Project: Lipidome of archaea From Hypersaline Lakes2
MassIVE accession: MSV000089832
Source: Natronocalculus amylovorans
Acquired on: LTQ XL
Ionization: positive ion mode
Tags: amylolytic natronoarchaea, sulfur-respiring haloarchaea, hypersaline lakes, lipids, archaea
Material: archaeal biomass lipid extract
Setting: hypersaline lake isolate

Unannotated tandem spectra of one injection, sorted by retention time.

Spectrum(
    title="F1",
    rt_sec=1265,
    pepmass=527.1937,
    m_z=[154.9528, 168.9916, 172.8668, 246.9498, 355.0782, 373.0761, 435.0646, 453.0527, 454.2147, 509.0393],
    I=[29.3, 4.3, 100.0, 16.7, 22.9, 24.5, 23.7, 53.7, 10.6, 9.8]
)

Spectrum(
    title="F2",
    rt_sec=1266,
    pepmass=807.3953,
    m_z=[210.9586, 339.0915, 357.0601, 373.0381, 509.0776, 527.0687, 653.1761, 654.2675, 733.2203, 734.2684],
    I=[25.5, 22.7, 50.1, 61.7, 23.9, 49.0, 100.0, 40.7, 51.9, 21.2]
)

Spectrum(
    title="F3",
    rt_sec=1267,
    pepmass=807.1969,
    m_z=[211.0166, 337.3041, 339.1471, 357.1357, 373.1241, 509.2715, 527.1901, 653.2299, 733.3251, 789.3746],
    I=[24.7, 15.0, 19.3, 45.7, 71.0, 19.1, 56.2, 100.0, 70.2, 17.8]
)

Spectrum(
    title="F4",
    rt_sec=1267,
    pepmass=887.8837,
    m_z=[520.7458, 527.2961, 734.7944, 735.4005, 773.5206, 815.3958, 868.1230, 869.3074, 870.2856, 871.3821],
    I=[5.9, 16.4, 5.8, 34.7, 4.8, 13.8, 6.7, 82.8, 100.0, 84.2]
)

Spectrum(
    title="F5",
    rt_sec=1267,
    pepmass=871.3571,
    m_z=[343.2283, 345.1298, 373.0184, 401.2596, 527.0363, 528.1295, 593.1741, 699.3574, 700.4339, 797.2536],
    I=[14.3, 11.2, 13.1, 18.7, 100.0, 19.7, 6.7, 24.3, 14.7, 8.4]
)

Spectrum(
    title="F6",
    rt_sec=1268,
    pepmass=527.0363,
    m_z=[154.9467, 172.9818, 228.9745, 246.9978, 355.2038, 373.1455, 435.2041, 453.0291, 454.1357, 509.1840],
    I=[27.3, 100.0, 6.3, 13.5, 11.7, 29.9, 21.7, 69.3, 10.6, 12.2]
)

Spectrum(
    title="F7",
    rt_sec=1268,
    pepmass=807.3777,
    m_z=[210.9716, 339.1039, 357.0267, 373.0466, 509.1328, 527.1209, 653.2410, 654.2844, 733.1713, 734.1729],
    I=[24.8, 22.8, 57.6, 64.3, 23.4, 58.7, 100.0, 35.8, 50.9, 25.8]
)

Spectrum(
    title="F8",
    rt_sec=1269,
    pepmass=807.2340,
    m_z=[210.9593, 337.1074, 339.1902, 357.1013, 373.1644, 509.2231, 527.1968, 653.2509, 733.2708, 789.3524],
    I=[27.1, 18.7, 26.8, 59.2, 76.8, 25.3, 43.7, 100.0, 55.5, 17.4]
)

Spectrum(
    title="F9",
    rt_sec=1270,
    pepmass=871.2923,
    m_z=[343.2224, 345.1682, 373.0955, 401.2132, 527.1292, 528.2498, 593.1630, 699.4509, 700.4694, 797.3419],
    I=[12.1, 11.3, 13.6, 17.5, 100.0, 15.0, 8.5, 24.2, 11.1, 8.0]
)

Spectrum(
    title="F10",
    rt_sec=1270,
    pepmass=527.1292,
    m_z=[154.9711, 172.8640, 182.9136, 246.9926, 355.0526, 373.0454, 435.1349, 453.1272, 454.2915, 509.0104],
    I=[32.7, 100.0, 3.7, 9.3, 14.7, 20.1, 20.6, 45.0, 8.3, 13.0]
)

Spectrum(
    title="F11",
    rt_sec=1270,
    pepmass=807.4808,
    m_z=[210.9352, 337.2264, 339.0642, 357.1559, 373.0433, 509.2281, 527.1745, 653.2175, 654.2499, 733.2277],
    I=[23.4, 18.5, 31.2, 38.8, 52.1, 21.9, 41.3, 100.0, 29.1, 45.3]
)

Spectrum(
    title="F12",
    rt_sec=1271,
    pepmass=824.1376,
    m_z=[265.0662, 536.1414, 537.0179, 551.3240, 552.5560, 675.2550, 805.4175, 807.0895, 807.7665, 821.4379],
    I=[20.1, 35.4, 32.0, 48.2, 49.2, 41.0, 100.0, 95.5, 36.0, 27.6]
)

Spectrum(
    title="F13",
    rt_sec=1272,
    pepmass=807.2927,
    m_z=[210.9299, 337.2649, 339.0963, 357.0756, 372.9941, 527.0472, 653.1241, 654.1934, 733.1993, 789.2175],
    I=[27.6, 22.9, 19.8, 50.5, 68.0, 55.7, 100.0, 26.0, 64.1, 22.9]
)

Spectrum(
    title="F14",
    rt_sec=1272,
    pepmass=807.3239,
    m_z=[210.9131, 339.1361, 357.0251, 373.1080, 509.1959, 527.1027, 653.2552, 654.1893, 733.2864, 734.2269],
    I=[33.3, 22.3, 49.0, 62.6, 22.0, 50.4, 100.0, 32.3, 51.2, 18.8]
)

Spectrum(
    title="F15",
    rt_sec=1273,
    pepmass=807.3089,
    m_z=[210.9448, 337.2780, 339.1126, 357.1799, 373.1287, 509.1624, 527.1555, 653.0943, 733.3633, 789.3149],
    I=[22.8, 24.2, 26.1, 51.2, 60.0, 25.9, 80.0, 100.0, 70.5, 34.0]
)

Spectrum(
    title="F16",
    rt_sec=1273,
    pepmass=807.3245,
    m_z=[210.9550, 337.2059, 339.1121, 357.1743, 373.0370, 509.1141, 527.1659, 653.1641, 654.2327, 733.2365],
    I=[23.9, 20.4, 24.4, 43.3, 64.5, 26.9, 51.1, 100.0, 19.6, 55.3]
)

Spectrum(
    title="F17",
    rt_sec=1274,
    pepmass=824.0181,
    m_z=[352.8286, 523.3577, 551.2535, 671.5058, 677.5590, 772.7208, 804.1724, 805.3751, 806.4659, 807.3576],
    I=[16.4, 25.4, 46.7, 23.7, 16.2, 17.9, 20.7, 24.2, 16.7, 100.0]
)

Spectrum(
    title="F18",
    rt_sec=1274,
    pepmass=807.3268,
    m_z=[210.9278, 338.9686, 357.1799, 373.0021, 509.0523, 527.0433, 653.0707, 654.1996, 733.1732, 734.2898],
    I=[27.7, 34.2, 47.5, 74.7, 33.5, 64.6, 100.0, 53.2, 57.7, 33.1]
)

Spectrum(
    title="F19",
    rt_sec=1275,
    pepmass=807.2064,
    m_z=[210.9922, 339.1060, 357.0166, 373.0478, 509.1514, 527.0843, 527.9713, 653.1950, 733.3244, 789.2642],
    I=[15.5, 14.4, 47.4, 40.0, 26.2, 38.9, 10.3, 100.0, 49.0, 17.2]
)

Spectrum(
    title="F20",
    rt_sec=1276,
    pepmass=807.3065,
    m_z=[210.8917, 339.2217, 357.2283, 373.0230, 509.0406, 527.1057, 653.1251, 654.3081, 733.2272, 789.1703],
    I=[24.4, 27.6, 49.4, 62.7, 28.1, 66.7, 100.0, 23.7, 60.2, 19.4]
)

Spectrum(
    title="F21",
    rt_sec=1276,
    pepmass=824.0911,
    m_z=[551.3300, 552.3884, 565.2482, 609.6252, 671.4127, 672.5045, 740.5569, 746.4288, 805.2159, 807.4290],
    I=[41.2, 24.1, 21.4, 17.6, 100.0, 49.5, 21.0, 19.1, 31.0, 93.1]
)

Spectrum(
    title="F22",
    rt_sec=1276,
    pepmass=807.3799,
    m_z=[210.8815, 339.1353, 357.2007, 372.9918, 509.1613, 527.0867, 653.1580, 654.3032, 733.1324, 734.2557],
    I=[25.6, 19.5, 54.5, 65.8, 25.4, 51.0, 100.0, 39.1, 45.8, 26.2]
)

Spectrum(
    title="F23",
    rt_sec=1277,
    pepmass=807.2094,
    m_z=[210.9635, 337.2119, 339.0567, 357.2202, 373.0524, 509.0458, 527.0843, 653.1688, 733.2567, 789.0480],
    I=[35.5, 20.0, 37.0, 59.4, 94.7, 35.2, 100.0, 99.5, 70.2, 17.1]
)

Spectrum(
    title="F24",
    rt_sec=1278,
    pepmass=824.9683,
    m_z=[551.4072, 552.5029, 671.5566, 672.6674, 673.4355, 807.3705, 808.4446, 809.3787],
    I=[4.3, 2.0, 10.8, 11.4, 7.7, 100.0, 3.3, 2.1]
)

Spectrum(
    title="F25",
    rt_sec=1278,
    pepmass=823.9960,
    m_z=[537.5051, 551.4072, 671.4422, 672.3231, 686.2504, 747.4042, 751.3573, 805.1833, 807.1896, 822.2371],
    I=[16.2, 45.8, 100.0, 36.0, 19.6, 13.9, 22.6, 23.8, 29.3, 19.9]
)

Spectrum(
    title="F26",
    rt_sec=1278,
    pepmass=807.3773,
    m_z=[210.9454, 339.0906, 357.1159, 372.9846, 509.1177, 527.0319, 653.0919, 654.1663, 733.1714, 734.3626],
    I=[26.7, 26.9, 57.3, 77.8, 22.6, 73.8, 100.0, 36.7, 57.6, 22.9]
)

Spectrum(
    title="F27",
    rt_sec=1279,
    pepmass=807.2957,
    m_z=[211.0065, 317.1580, 337.1628, 357.2333, 373.1211, 453.0393, 527.2521, 653.2092, 724.4227, 733.1882],
    I=[35.9, 11.6, 26.5, 38.5, 58.5, 15.1, 100.0, 41.1, 9.1, 17.8]
)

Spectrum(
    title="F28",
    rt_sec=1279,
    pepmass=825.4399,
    m_z=[457.3412, 549.2394, 671.3862, 672.6459, 673.4787, 735.1826, 807.1666, 808.3316, 809.2389, 823.5294],
    I=[3.7, 23.9, 13.8, 7.9, 32.7, 3.2, 100.0, 4.6, 7.8, 2.9]
)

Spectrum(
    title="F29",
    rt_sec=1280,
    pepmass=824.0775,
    m_z=[453.0899, 457.0396, 551.3275, 671.4005, 672.4283, 733.3365, 734.3983, 751.3502, 804.2150, 807.0978],
    I=[5.5, 20.8, 20.1, 100.0, 76.2, 13.5, 6.0, 5.2, 6.5, 43.4]
)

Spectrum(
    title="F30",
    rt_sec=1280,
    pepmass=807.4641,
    m_z=[210.9326, 339.1670, 357.0334, 373.0540, 509.1334, 527.1253, 653.2167, 654.1818, 733.1906, 734.1661],
    I=[31.2, 22.9, 56.1, 73.1, 30.2, 64.6, 100.0, 33.5, 53.3, 23.6]
)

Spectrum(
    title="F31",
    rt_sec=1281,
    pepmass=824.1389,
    m_z=[457.1577, 523.4392, 551.4138, 593.4891, 671.3049, 672.4438, 804.6470, 805.6248, 807.3621, 822.2709],
    I=[5.9, 5.3, 13.8, 4.5, 100.0, 63.7, 4.6, 6.4, 27.6, 5.8]
)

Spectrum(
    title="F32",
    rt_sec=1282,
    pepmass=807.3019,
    m_z=[211.0058, 339.2145, 357.0540, 372.9883, 509.1580, 527.0588, 653.1297, 654.1771, 733.2048, 789.1425],
    I=[31.9, 22.6, 70.7, 83.8, 37.9, 78.6, 100.0, 29.2, 58.5, 25.7]
)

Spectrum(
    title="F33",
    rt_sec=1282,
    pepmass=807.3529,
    m_z=[210.9108, 339.0729, 356.9906, 373.0737, 509.2474, 527.0667, 653.2496, 654.2285, 733.2476, 734.2925],
    I=[30.2, 23.3, 66.0, 68.4, 25.1, 80.9, 100.0, 31.5, 62.5, 28.5]
)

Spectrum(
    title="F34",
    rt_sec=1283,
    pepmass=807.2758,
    m_z=[210.9427, 339.1641, 357.1179, 372.9512, 435.2057, 509.0995, 527.1574, 528.2267, 653.1951, 733.2796],
    I=[25.2, 18.6, 38.0, 50.2, 15.4, 19.1, 100.0, 30.0, 90.2, 35.3]
)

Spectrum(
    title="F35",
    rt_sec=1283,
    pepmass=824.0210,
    m_z=[453.2225, 457.1512, 551.3453, 552.4423, 671.4141, 672.4021, 733.1401, 751.4009, 807.3130, 808.4732],
    I=[7.0, 5.9, 6.2, 3.7, 100.0, 45.5, 3.9, 4.5, 19.7, 9.8]
)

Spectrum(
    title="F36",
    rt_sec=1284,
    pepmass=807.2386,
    m_z=[210.8805, 357.1200, 372.9777, 509.1055, 527.0880, 528.1380, 653.1271, 654.3170, 733.1564, 734.2761],
    I=[31.1, 53.6, 85.4, 38.9, 100.0, 35.9, 98.1, 51.1, 64.4, 26.5]
)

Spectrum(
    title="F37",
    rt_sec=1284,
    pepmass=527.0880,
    m_z=[154.9382, 172.9477, 210.9861, 246.9525, 355.0547, 372.9289, 435.2089, 453.0801, 454.1505, 509.0862],
    I=[33.5, 100.0, 10.7, 18.2, 26.7, 11.9, 16.9, 62.8, 19.6, 16.3]
)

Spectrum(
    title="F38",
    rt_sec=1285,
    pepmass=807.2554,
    m_z=[210.8849, 337.2567, 339.1520, 357.2896, 373.1023, 509.1625, 527.0567, 528.1068, 653.1165, 733.1557],
    I=[30.2, 21.3, 26.5, 54.4, 83.7, 31.7, 100.0, 39.7, 97.5, 61.9]
)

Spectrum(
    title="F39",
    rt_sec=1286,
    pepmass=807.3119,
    m_z=[210.9278, 357.1802, 373.1084, 453.1026, 509.2236, 527.1511, 528.1880, 653.2007, 732.7522, 733.3751],
    I=[16.8, 30.0, 47.0, 14.2, 20.6, 100.0, 25.8, 42.9, 14.6, 13.9]
)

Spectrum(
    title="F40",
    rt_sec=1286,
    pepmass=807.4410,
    m_z=[210.9239, 339.0142, 357.0759, 373.0799, 509.1441, 527.1129, 528.1459, 653.1793, 654.2812, 733.3325],
    I=[28.5, 31.2, 48.8, 67.1, 29.6, 100.0, 36.5, 92.9, 33.7, 47.6]
)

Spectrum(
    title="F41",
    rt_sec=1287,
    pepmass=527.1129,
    m_z=[154.8703, 172.8516, 196.7962, 246.9002, 355.0810, 373.1794, 435.1675, 452.9693, 453.9763, 508.9489],
    I=[25.3, 100.0, 6.6, 30.9, 12.3, 11.9, 21.9, 56.8, 8.0, 12.3]
)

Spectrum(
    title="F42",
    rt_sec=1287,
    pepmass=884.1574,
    m_z=[246.8895, 524.4883, 527.1642, 589.0575, 591.0533, 593.3005, 864.9263, 866.5208, 867.2308, 882.5715],
    I=[12.6, 4.2, 40.3, 2.3, 5.3, 4.8, 5.3, 14.6, 100.0, 4.5]
)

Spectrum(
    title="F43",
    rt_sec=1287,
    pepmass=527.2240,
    m_z=[154.9196, 172.8959, 246.9649, 355.0193, 373.0413, 435.0628, 436.0983, 453.0515, 454.2151, 509.0649],
    I=[24.5, 100.0, 12.3, 16.5, 20.4, 18.8, 6.0, 44.0, 12.5, 10.8]
)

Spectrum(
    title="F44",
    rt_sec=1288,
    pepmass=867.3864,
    m_z=[246.9828, 345.2507, 401.2916, 523.1292, 524.1727, 591.0455, 592.0928, 593.1874, 695.4593, 713.4370],
    I=[34.5, 13.8, 15.8, 100.0, 12.2, 93.5, 23.5, 12.6, 23.4, 15.7]
)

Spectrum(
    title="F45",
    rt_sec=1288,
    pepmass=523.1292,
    m_z=[154.9793, 173.0156, 228.9512, 247.0145, 277.0277, 333.1507, 385.0960, 411.1322, 449.1158, 467.1696],
    I=[11.6, 46.3, 8.5, 100.0, 4.4, 5.9, 3.2, 3.5, 6.8, 3.2]
)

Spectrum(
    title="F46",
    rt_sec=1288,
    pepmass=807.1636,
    m_z=[210.9528, 357.2152, 373.0040, 509.0286, 527.0732, 528.2077, 653.1391, 654.2206, 733.1379, 734.1891],
    I=[15.6, 24.5, 47.9, 22.9, 100.0, 54.0, 57.6, 22.8, 33.0, 15.4]
)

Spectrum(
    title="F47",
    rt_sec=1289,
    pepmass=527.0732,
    m_z=[155.0504, 172.9743, 229.0690, 246.9700, 355.1275, 373.1721, 435.2206, 453.0260, 454.1059, 509.1607],
    I=[24.6, 100.0, 10.2, 11.6, 14.0, 19.3, 5.9, 41.6, 13.7, 13.9]
)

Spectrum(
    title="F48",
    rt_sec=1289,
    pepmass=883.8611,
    m_z=[214.9607, 247.0086, 525.0216, 527.0898, 590.9423, 691.9033, 864.0923, 865.3293, 867.2766, 882.2343],
    I=[6.5, 14.7, 14.0, 40.0, 6.2, 7.4, 9.1, 11.2, 100.0, 22.4]
)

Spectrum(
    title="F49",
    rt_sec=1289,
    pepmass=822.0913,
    m_z=[527.1954, 549.1907, 802.2047, 803.3079, 804.2534, 819.2596, 820.5286],
    I=[5.0, 2.0, 11.1, 100.0, 34.8, 15.5, 8.3]
)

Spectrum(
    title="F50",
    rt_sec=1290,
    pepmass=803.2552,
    m_z=[172.9920, 333.2269, 372.9681, 453.0514, 509.0401, 527.0742, 528.2072, 631.2739, 665.2075, 721.2031],
    I=[5.5, 10.1, 10.2, 7.0, 5.5, 100.0, 20.8, 7.3, 5.6, 6.9]
)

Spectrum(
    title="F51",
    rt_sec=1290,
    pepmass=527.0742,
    m_z=[154.9670, 173.0324, 246.8863, 355.2296, 373.1078, 435.2270, 453.1010, 454.0953, 491.2132, 509.1169],
    I=[20.5, 100.0, 12.8, 16.8, 11.7, 22.8, 41.9, 5.4, 4.5, 9.6]
)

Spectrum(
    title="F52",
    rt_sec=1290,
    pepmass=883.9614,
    m_z=[246.9796, 524.4918, 527.0656, 570.8413, 815.4391, 864.2808, 865.0952, 866.0010, 867.1948, 882.4118],
    I=[42.9, 16.1, 54.9, 8.2, 9.6, 14.3, 13.3, 7.4, 100.0, 8.7]
)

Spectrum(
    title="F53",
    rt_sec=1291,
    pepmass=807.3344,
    m_z=[211.0200, 357.1246, 372.9908, 509.1618, 527.0634, 528.1730, 653.1793, 654.2770, 733.2563, 734.2559],
    I=[20.2, 29.5, 44.3, 13.2, 100.0, 57.4, 47.5, 16.9, 22.9, 13.9]
)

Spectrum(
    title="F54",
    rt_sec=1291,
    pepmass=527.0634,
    m_z=[154.9326, 172.9731, 247.0505, 355.0705, 373.0441, 435.1739, 436.1861, 453.0699, 454.1714, 510.2086],
    I=[32.0, 100.0, 23.3, 12.9, 14.8, 17.1, 11.0, 39.4, 12.6, 8.8]
)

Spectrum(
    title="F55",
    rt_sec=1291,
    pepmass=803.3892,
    m_z=[275.1630, 333.1633, 373.0074, 452.9733, 527.0965, 528.1052, 631.4695, 665.2089, 691.1001, 721.1534],
    I=[5.4, 11.2, 11.3, 9.6, 100.0, 20.3, 7.7, 5.9, 5.0, 6.0]
)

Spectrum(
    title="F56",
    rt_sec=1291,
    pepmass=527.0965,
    m_z=[154.9381, 172.9799, 211.0660, 228.9548, 247.0143, 355.1346, 373.1084, 435.2128, 453.0904, 454.0491],
    I=[23.8, 100.0, 4.2, 4.6, 15.6, 10.8, 19.3, 16.1, 52.2, 7.4]
)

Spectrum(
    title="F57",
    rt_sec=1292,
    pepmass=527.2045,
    m_z=[154.9298, 172.9035, 246.9926, 355.0098, 372.9828, 435.1038, 436.1673, 453.0222, 454.1126, 509.1379],
    I=[26.5, 100.0, 19.2, 20.0, 22.7, 16.5, 5.4, 43.8, 10.1, 6.8]
)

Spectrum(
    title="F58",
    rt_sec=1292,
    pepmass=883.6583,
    m_z=[247.0564, 524.9537, 527.2381, 590.8856, 591.5875, 831.1918, 865.1081, 866.3367, 867.3174, 881.3704],
    I=[31.2, 33.6, 23.1, 70.3, 25.3, 23.8, 100.0, 83.8, 59.5, 41.6]
)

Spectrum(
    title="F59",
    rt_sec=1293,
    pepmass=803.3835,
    m_z=[172.8833, 333.1767, 372.9648, 453.1180, 509.0777, 527.0612, 528.1619, 631.4013, 691.1074, 721.2711],
    I=[6.7, 10.5, 13.5, 9.0, 6.5, 100.0, 26.2, 7.7, 6.5, 7.5]
)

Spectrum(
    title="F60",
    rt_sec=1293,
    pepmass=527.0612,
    m_z=[155.0444, 172.9881, 228.9904, 246.9825, 355.0638, 372.8936, 435.1241, 453.1230, 454.0492, 509.3385],
    I=[21.6, 100.0, 5.3, 23.9, 11.7, 16.1, 11.6, 35.9, 5.3, 8.5]
)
